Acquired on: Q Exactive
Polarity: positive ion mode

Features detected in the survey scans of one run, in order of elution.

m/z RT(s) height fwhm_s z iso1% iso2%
588.194 307 8.7e4 55 - - -
566.188 307 8.3e4 28 - - -
172.060 307 8.1e4 28 - - -
237.169 307 8.1e4 21 - - -
196.126 307 7.6e4 21 - - -
551.176 307 7.2e4 13 - - -
445.075 307 7.1e4 19 - - -
619.235 307 6.9e4 27 - - -
256.175 307 6.7e4 13 - - -
231.124 307 6.1e4 7 - - -
769.555 307 5.9e4 6 - - -
541.192 308 4.3e5 22 - - -
747.318 308 4.0e5 42 1 34 -
754.335 308 3.6e5 43 - - -
523.181 308 3.1e5 28 - - -
633.251 308 1.3e5 40 - - -
673.281 308 1.2e5 19 1 61 -
559.189 308 1.1e5 51 - - -
753.338 308 1.1e5 40 - - -
680.298 308 9.1e4 16 - - -
139.124 308 8.7e4 22 - - -
548.209 309 2.2e5 25 - - -
590.219 309 2.0e5 43 - - -
571.186 309 1.0e5 46 - - -
761.352 309 9.3e4 40 - - -
193.143 309 7.2e4 19 - - -
722.309 309 5.2e4 15 - - -
645.224 311 1.4e5 45 - - -
601.213 311 7.7e4 22 - - -
531.195 312 5.3e5 52 - - -
278.087 312 1.7e5 125 - - -
131.962 312 1.1e5 73 - - -
310.112 312 6.3e4 24 - - -
638.206 314 2.7e5 40 1 27 -
496.183 314 2.1e5 51 - - -
530.199 314 1.5e5 22 - - -
622.244 314 1.2e5 28 - - -
746.322 314 9.2e4 21 - - -
144.988 314 8.7e4 43 - - -
207.124 314 8.0e4 63 - - -
537.167 314 6.4e4 13 - - -
230.113 314 6.1e4 13 - - -
386.128 314 6.0e4 10 - - -
246.144 314 6.0e4 13 - - -
585.202 315 3.7e5 48 - - -
326.125 315 3.7e5 25 - - -
552.173 315 2.5e5 46 - - -
615.228 315 2.0e5 37 - - -
687.296 315 1.4e5 22 - - -
325.128 315 1.2e5 22 - - -
139.114 315 1.2e5 36 - - -
309.100 315 1.2e5 46 - - -
755.338 315 1.1e5 36 - - -
415.776 315 1.0e5 25 - - -
561.205 315 9.5e4 18 - - -
624.244 315 9.0e4 31 - - -
637.210 315 7.1e4 33 - - -
411.779 315 6.4e4 31 - - -
495.184 315 6.0e4 9 - - -
414.068 315 5.6e4 22 - - -
617.228 317 2.1e5 28 1 43 -
256.092 317 1.3e5 61 - - -
168.123 317 8.5e4 31 - - -
569.210 317 7.9e4 10 - - -
719.288 317 7.7e4 16 - - -
306.081 317 7.4e4 10 - - -
227.139 317 6.2e4 19 - - -
344.177 318 1.6e5 16 - - -
86.060 318 1.4e5 85 - - -
281.134 318 9.1e4 52 - - -
147.092 318 7.8e4 42 - - -
223.092 318 7.1e4 16 - - -
512.161 318 5.0e4 13 - - -
75.055 320 5.5e4 15 - - -
110.024 321 1.2e5 66 - - -
228.123 321 8.5e4 69 - - -
433.331 321 8.4e4 42 - - -
298.096 321 7.8e4 13 - - -
100.039 321 6.7e4 27 - - -
234.912 321 6.4e4 24 - - -
152.057 321 5.6e4 18 - - -
337.160 323 3.4e5 37 - - -
266.088 323 2.0e5 61 - - -
256.263 323 1.6e5 21 - - -
541.215 323 1.6e5 15 - - -
128.045 323 1.4e5 25 - - -
483.163 323 1.3e5 46 - - -
284.294 323 8.5e4 18 - - -
170.118 323 8.4e4 52 - - -
381.130 323 8.1e4 10 - - -
473.264 323 7.7e4 37 - - -
451.136 323 7.2e4 22 - - -
176.139 323 6.0e4 10 - - -
236.910 323 5.7e4 19 - - -
126.101 323 5.6e4 10 - - -
273.071 324 6.0e4 15 - - -
313.175 324 5.8e4 10 - - -
130.061 326 5.5e5 28 - - -
284.098 326 3.1e5 30 - - -
88.050 326 2.7e5 19 - - -
286.092 326 9.7e4 43 - - -
508.116 326 7.2e4 22 - - -
340.104 327 6.3e4 12 - - -
420.094 330 6.4e4 9 - - -
128.059 332 2.3e5 19 - - -
234.077 332 1.5e5 85 - - -
739.323 332 7.9e4 18 - - -
155.045 333 2.1e5 37 - - -
112.051 333 1.4e5 22 - - -
130.086 333 1.0e5 43 - - -
722.309 333 9.5e4 13 - - -
274.274 333 9.4e4 69 - - -
426.104 333 9.1e4 7 - - -
231.124 333 6.6e4 30 - - -
237.169 333 6.3e4 6 - - -
582.183 333 5.9e4 13 - - -
243.097 333 5.8e4 10 - - -
602.209 335 4.5e5 55 1 30 -
264.107 335 3.8e5 33 - - -
570.183 335 2.9e5 57 - - -
367.134 335 1.8e5 36 - - -
276.119 335 1.3e5 31 - - -
562.224 335 1.2e5 46 - - -
367.085 335 1.0e5 15 - - -
113.048 335 1.0e5 15 - - -
127.073 335 9.7e4 13 - - -
746.322 335 8.6e4 10 - - -
237.196 335 7.3e4 30 - - -
377.250 335 7.2e4 15 - - -
99.055 335 5.9e4 18 - - -
733.303 336 2.5e5 22 1 34 -
348.161 336 1.6e5 34 - - -
624.190 336 1.4e5 49 - - -
144.976 336 9.1e4 46 - - -
236.113 338 1.1e5 60 - - -
224.128 338 7.8e4 37 - - -
334.124 338 7.2e4 12 - - -
680.298 338 6.6e4 12 - - -
261.155 339 5.3e5 43 - - -
420.149 339 4.2e5 54 1 24 -
740.321 339 2.6e5 18 1 24 -
609.225 339 2.3e5 52 - - -
555.207 339 2.0e5 48 - - -
694.314 339 1.9e5 21 - - -
346.076 339 1.3e5 79 - - -
468.134 339 1.2e5 25 - - -
310.163 339 1.0e5 24 - - -
147.055 339 8.8e4 61 - - -
569.187 339 7.7e4 22 - - -
85.040 339 7.0e4 13 - - -
495.185 339 6.7e4 12 - - -
563.221 341 4.6e5 46 1 20 -
130.159 341 4.5e5 33 - - -
447.091 341 3.3e5 62 - - -
268.172 341 3.1e5 31 - - -
370.233 341 1.7e5 28 - - -
189.051 341 1.2e5 33 - - -
503.200 341 1.2e5 45 - - -
233.113 341 1.1e5 100 - - -
211.011 341 9.5e4 33 - - -
715.292 341 9.1e4 12 - - -
101.060 341 8.6e4 31 - - -
601.213 341 8.2e4 18 - - -
345.172 341 7.9e4 12 - - -
246.144 341 6.9e4 19 - - -
245.065 342 3.2e5 31 - - -
427.166 342 2.0e5 51 - - -
207.061 342 1.1e5 38 - - -
147.088 342 1.1e5 43 - - -
421.335 342 1.0e5 100 - - -
532.199 342 9.9e4 46 - - -
496.146 342 5.7e4 19 - - -
510.162 344 1.4e5 42 - - -
276.155 344 1.3e5 15 - - -
145.979 344 1.0e5 77 - - -
721.267 344 9.8e4 25 - - -
75.055 344 7.1e4 15 - - -
140.071 344 5.4e4 13 - - -
394.170 345 3.1e5 21 - - -
145.061 345 3.0e5 21 - - -
132.106 345 2.3e5 24 - - -
133.099 345 1.9e5 25 - - -
139.124 345 1.6e5 12 - - -
577.200 345 1.6e5 57 - - -
138.122 345 1.6e5 30 - - -
141.123 345 1.5e5 19 - - -
401.187 345 1.5e5 16 - - -
132.062 345 1.3e5 27 - - -
116.071 345 1.3e5 43 - - -
324.092 345 1.2e5 50 - - -
287.087 345 1.2e5 55 - - -
132.109 345 1.2e5 19 - - -
283.172 345 8.5e4 9 - - -
631.208 345 8.4e4 9 - - -
152.043 345 8.4e4 31 - - -
134.109 345 8.0e4 22 - - -
180.146 347 1.6e5 42 - - -
91.107 347 1.6e5 30 - - -
338.155 347 1.4e5 21 - - -
101.071 347 1.3e5 49 - - -
735.282 347 9.9e4 13 - - -
260.076 347 7.4e4 38 - - -
288.118 348 2.9e5 54 - - -
280.102 348 1.2e5 40 - - -
411.779 348 1.2e5 24 - - -
370.170 348 1.1e5 27 - - -
339.139 348 9.9e4 24 - - -
482.167 348 9.4e4 25 - - -
145.050 348 8.5e4 28 - - -
250.092 350 3.7e5 59 - - -
173.128 350 2.5e5 25 - - -
216.087 350 2.3e5 27 - - -
413.778 350 1.6e5 30 - - -
236.064 350 1.3e5 28 - - -
339.873 350 1.3e5 41 - - -
446.094 350 1.2e5 46 - - -
180.095 350 1.0e5 21 - - -
120.070 350 8.2e4 7 - - -
378.113 350 8.1e4 36 - - -
524.141 350 6.5e4 15 - - -
368.099 351 3.3e5 19 - - -
163.079 351 1.6e5 36 - - -
461.358 351 1.3e5 43 - - -
248.169 351 1.2e5 101 - - -
354.139 351 1.1e5 19 - - -
305.097 351 1.1e5 64 - - -
99.055 351 8.9e4 18 - - -
304.113 351 8.8e4 7 - - -
352.134 351 8.6e4 27 - - -
311.073 351 8.6e4 49 - - -
127.039 353 5.7e5 53 1 15 -
175.107 353 4.9e5 30 - - -
72.044 353 3.4e5 10 - - -
259.092 353 2.8e5 30 - - -
118.050 353 1.0e5 68 - - -
170.117 353 1.0e5 28 - - -
139.076 353 9.5e4 27 - - -
126.066 353 9.1e4 22 - - -
303.129 353 8.1e4 25 - - -
137.071 353 8.1e4 40 - - -
175.071 353 6.2e4 21 - - -
130.050 354 4.3e5 44 - - -
410.073 354 2.7e5 25 - - -
161.092 354 2.1e5 37 - - -
320.108 354 2.0e5 28 - - -
166.071 354 1.9e5 34 - - -
323.144 354 1.8e5 27 - - -
156.029 354 1.7e5 41 - - -
254.937 354 1.4e5 68 - - -
354.066 354 1.4e5 43 - - -
264.079 354 1.3e5 28 - - -
203.081 354 1.3e5 50 - - -
536.165 354 1.3e5 56 - - -
310.124 354 1.2e5 31 - - -
298.113 354 1.2e5 25 - - -
116.143 354 1.2e5 59 - - -
415.776 354 1.2e5 15 - - -
215.102 354 1.1e5 41 - - -
353.935 354 1.1e5 69 - - -
343.870 354 9.9e4 15 - - -
338.134 354 9.6e4 33 - - -
330.161 354 9.5e4 15 - - -
377.130 354 9.5e4 30 - - -
202.180 354 9.3e4 80 - - -
213.160 354 9.2e4 229 - - -
235.100 354 8.7e4 43 - - -
164.092 354 8.6e4 22 - - -
150.076 354 8.6e4 15 - - -
256.092 354 7.1e4 15 - - -
544.168 356 4.2e5 22 1 34 -
377.145 356 2.6e5 16 - - -
215.066 356 2.5e5 30 - - -
221.092 356 2.5e5 47 - - -
186.076 356 2.4e5 100 - - -
156.065 356 1.8e5 18 - - -
274.103 356 1.5e5 35 - - -
159.092 356 1.4e5 21 - - -
215.130 356 1.2e5 18 - - -
604.189 356 1.0e5 25 - - -
543.171 356 1.0e5 22 - - -
203.066 356 9.7e4 27 - - -
156.020 356 8.7e4 27 - - -
196.884 356 8.5e4 10 - - -
580.174 356 7.8e4 13 - - -
139.050 357 9.2e4 25 - - -
444.119 357 8.7e4 37 - - -
352.104 357 8.1e4 10 - - -
131.962 357 7.1e4 19 - - -
146.060 359 1.9e5 19 - - -
113.046 359 1.8e5 18 - - -
512.106 359 1.7e5 19 - - -
415.028 359 1.6e5 28 - - -
331.113 359 9.6e4 24 - - -
158.045 359 7.0e4 34 - - -
232.093 359 6.6e4 18 - - -
72.044 360 4.5e5 28 - - -
210.061 360 4.4e5 34 - - -
531.154 360 1.5e5 34 - - -
172.116 360 1.5e5 110 - - -
511.144 360 1.4e5 31 - - -
151.058 360 1.4e5 13 - - -
85.028 360 1.4e5 34 - - -
253.006 360 1.3e5 22 - - -
144.081 360 1.1e5 21 - - -
213.087 360 1.0e5 53 - - -
433.039 360 9.4e4 22 - - -
198.104 360 9.2e4 22 - - -
228.123 360 6.7e4 58 - - -
140.044 361 4.0e5 28 - - -
115.050 361 3.0e5 86 - - -
428.083 361 2.3e5 22 - - -
107.065 361 1.9e5 22 - - -
142.050 361 1.3e5 91 - - -
218.085 361 1.0e5 34 - - -
409.076 361 9.5e4 19 - - -
182.190 361 8.9e4 33 - - -
560.145 361 8.3e4 24 - - -
121.063 361 8.2e4 30 - - -
181.084 361 5.9e4 34 - - -
620.165 361 5.7e4 18 - - -
204.087 363 3.9e5 70 - - -
275.087 363 3.6e5 73 - - -
294.081 363 3.4e5 27 - - -
157.072 363 2.9e5 25 - - -
155.075 363 2.5e5 25 - - -
262.092 363 2.3e5 47 - - -
156.079 363 2.3e5 18 - - -
259.020 363 2.1e5 22 - - -
312.092 363 2.0e5 25 - - -
382.133 363 1.8e5 35 - - -
120.070 363 1.5e5 27 - - -
456.098 363 1.4e5 31 - - -
366.066 363 1.3e5 22 - - -
156.123 363 1.3e5 21 - - -
150.065 363 1.1e5 21 - - -
433.330 363 1.1e5 67 - - -
180.078 363 1.0e5 31 - - -
184.108 363 9.7e4 45 - - -
486.108 363 9.1e4 21 - - -
120.100 363 9.1e4 30 - - -
548.148 363 9.0e4 25 - - -
102.082 363 8.7e4 30 - - -
342.102 363 7.0e4 15 - - -
150.107 363 5.8e4 10 - - -
139.087 363 5.5e4 13 - - -
84.044 364 5.7e5 41 - - -
204.100 364 2.2e5 49 - - -
529.154 364 1.9e5 37 - - -
263.087 364 1.8e5 19 - - -
589.175 364 1.6e5 25 - - -
185.130 364 8.5e4 22 - - -
306.129 364 8.0e4 42 - - -
440.139 364 7.3e4 28 - - -
126.055 364 7.0e4 18 - - -
151.055 364 5.0e4 13 - - -
137.045 366 4.3e5 28 - - -
276.071 366 2.1e5 25 - - -
102.051 366 1.4e5 28 - - -
157.079 366 1.3e5 24 - - -
320.078 366 1.2e5 34 - - -
132.081 366 8.3e4 10 - - -
590.173 367 4.9e5 40 1 27 -
249.119 367 2.9e5 40 - - -
540.137 367 2.6e5 39 1 27 -
618.059 367 2.4e5 13 - - -
571.165 367 2.0e5 34 - - -
444.043 367 2.0e5 21 - - -
102.052 367 1.9e5 6 - - -
120.062 367 1.8e5 31 - - -
102.058 367 1.6e5 22 - - -
559.150 367 1.4e5 30 - - -
485.124 367 1.3e5 24 - - -
626.176 367 1.2e5 28 - - -
443.059 367 1.1e5 24 - - -
745.237 367 8.8e4 12 - - -
157.065 367 8.4e4 15 - - -
413.140 367 7.4e4 22 - - -
158.081 367 6.7e4 19 - - -
612.154 369 1.7e5 40 - - -
566.158 369 1.3e5 25 - - -
180.094 369 1.1e5 13 - - -
144.085 369 1.0e5 47 - - -
329.118 369 9.7e4 30 - - -
708.234 369 9.3e4 22 - - -
207.124 369 8.5e4 34 - - -
128.034 369 8.2e4 15 - - -
352.104 369 8.1e4 28 - - -
274.121 369 7.5e4 12 - - -
163.071 369 7.4e4 18 - - -
483.149 369 6.8e4 22 - - -
310.112 369 6.1e4 25 - - -
140.071 369 6.1e4 13 - - -
215.139 369 5.9e4 58 - - -
252.107 370 4.7e5 49 1 14 -
484.146 370 2.2e5 43 - - -
321.140 370 1.8e5 18 - - -
286.092 370 6.6e4 30 - - -
172.060 370 5.1e4 15 - - -
74.060 372 2.2e5 36 - - -
327.103 372 1.6e5 63 - - -
